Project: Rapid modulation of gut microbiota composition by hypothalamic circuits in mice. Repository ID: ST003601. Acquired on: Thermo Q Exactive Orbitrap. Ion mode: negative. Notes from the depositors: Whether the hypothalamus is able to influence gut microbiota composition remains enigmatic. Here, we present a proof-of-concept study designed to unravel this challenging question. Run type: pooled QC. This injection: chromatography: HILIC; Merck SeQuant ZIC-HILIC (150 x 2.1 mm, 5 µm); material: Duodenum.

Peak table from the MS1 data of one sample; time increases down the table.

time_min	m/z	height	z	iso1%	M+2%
31.36	183.0224	2.2e4	-	-	-
31.41	228.9793	6.4e4	-	-	-
31.41	150.0319	3.2e4	-	-	-
31.41	247.8927	1.9e4	-	-	-
31.47	228.9754	4.6e4	-	-	-
31.47	120.9025	4.1e4	-	-	-
31.47	186.0427	3.5e4	-	-	-
31.47	191.1082	2.7e4	-	-	-
31.47	116.0051	2.3e4	-	-	-
31.47	127.0526	2.2e4	-	-	-
31.47	174.9649	2.1e4	-	-	-
31.47	142.9302	1.7e4	-	-	-
31.52	130.9937	3.0e4	-	-	-
31.52	168.0313	2.9e4	-	-	-
31.52	164.0114	2.8e4	-	-	-
31.52	131.0110	2.5e4	-	-	-
31.52	154.9294	2.3e4	-	-	-
31.52	193.0365	2.2e4	-	-	-
31.57	132.8691	8.0e5	-	-	-
31.57	146.9728	5.8e4	-	-	-
31.57	189.0418	2.8e4	-	-	-
31.57	157.0518	2.2e4	-	-	-
31.57	331.9188	2.0e4	-	-	-
31.63	91.0014	5.9e5	-	-	-
31.63	66.0097	4.4e5	-	-	-
31.68	159.0323	4.7e4	-	-	-
31.68	99.0095	3.6e4	-	-	-
31.68	200.0323	2.9e4	-	-	-
31.68	148.0165	2.3e4	-	-	-
31.68	198.8090	2.2e4	-	-	-
31.79	137.0004	6.6e4	-	-	-
31.79	140.0113	5.6e4	-	-	-
31.79	291.8987	2.8e4	-	-	-
31.79	167.0109	2.8e4	-	-	-
31.79	189.0779	2.3e4	-	-	-
31.79	144.0313	2.1e4	-	-	-
31.79	356.9418	2.1e4	-	-	-
31.84	228.9000	3.8e4	-	-	-
31.84	247.9889	3.1e4	-	-	-
31.84	150.0319	3.0e4	-	-	-
31.84	140.9770	3.0e4	-	-	-
31.84	298.1559	2.9e4	-	-	-
31.84	267.0207	2.6e4	-	-	-
31.90	229.0164	3.4e4	-	-	-
31.90	119.0264	2.6e4	-	-	-
31.90	113.0191	2.5e4	-	-	-
31.90	179.0219	2.4e4	-	-	-
31.95	213.9114	4.0e4	-	-	-
31.95	137.0116	3.8e4	-	-	-
31.95	224.9090	2.9e4	-	-	-
32.01	106.0421	2.0e5	-	-	-
32.01	90.9807	1.5e5	-	-	-
32.01	219.0146	2.7e4	-	-	-
32.01	195.0520	2.3e4	-	-	-
32.01	124.0085	2.3e4	-	-	-
32.06	203.0361	2.2e4	-	-	-
32.06	133.9966	2.2e4	-	-	-
32.06	187.9348	1.6e4	-	-	-
32.12	125.8743	3.6e4	-	-	-
32.12	204.9740	3.0e4	-	-	-
32.12	252.9416	2.6e4	-	-	-
32.12	152.0112	2.2e4	-	-	-
32.12	265.8502	2.2e4	-	-	-
32.17	121.9453	8.0e5	-	-	-
32.17	137.0003	6.0e4	-	-	-
32.17	187.0622	3.2e4	-	-	-
32.17	168.0314	2.0e4	-	-	-
32.22	90.9813	1.6e5	-	-	-
32.22	138.0320	1.0e5	-	-	-
32.22	119.9499	4.1e4	-	-	-
32.22	186.8981	3.2e4	-	-	-
32.22	264.8800	2.9e4	-	-	-
32.22	209.0670	2.5e4	-	-	-
32.22	113.0257	2.2e4	-	-	-
32.22	245.8193	1.9e4	-	-	-
32.28	766.5411	3.2e4	-	-	-
32.33	140.0114	8.9e4	-	-	-
32.33	175.0618	3.5e4	-	-	-
32.33	128.9954	3.3e4	-	-	-
32.33	213.0001	2.5e4	-	-	-
32.33	208.9741	2.5e4	-	-	-
32.33	114.9353	2.2e4	-	-	-
32.38	182.9827	3.7e5	-	-	-
32.38	353.2002	3.4e4	-	-	-
32.38	189.0778	2.6e4	-	-	-
32.38	119.9872	1.9e4	-	-	-
32.44	91.0017	6.4e5	-	-	-
32.49	130.0522	2.7e4	-	-	-
32.49	267.8475	2.5e4	-	-	-
32.55	146.9733	5.8e4	-	-	-
32.55	159.9731	3.4e4	-	-	-
32.55	122.0373	2.6e4	-	-	-
32.60	219.0146	3.3e4	-	-	-
32.60	198.8089	2.5e4	-	-	-
32.60	183.0100	2.4e4	-	-	-
32.65	133.0182	2.9e4	-	-	-
32.71	137.0003	7.2e4	-	-	-
